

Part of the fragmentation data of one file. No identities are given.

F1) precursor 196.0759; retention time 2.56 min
```
196.076 , 999
```
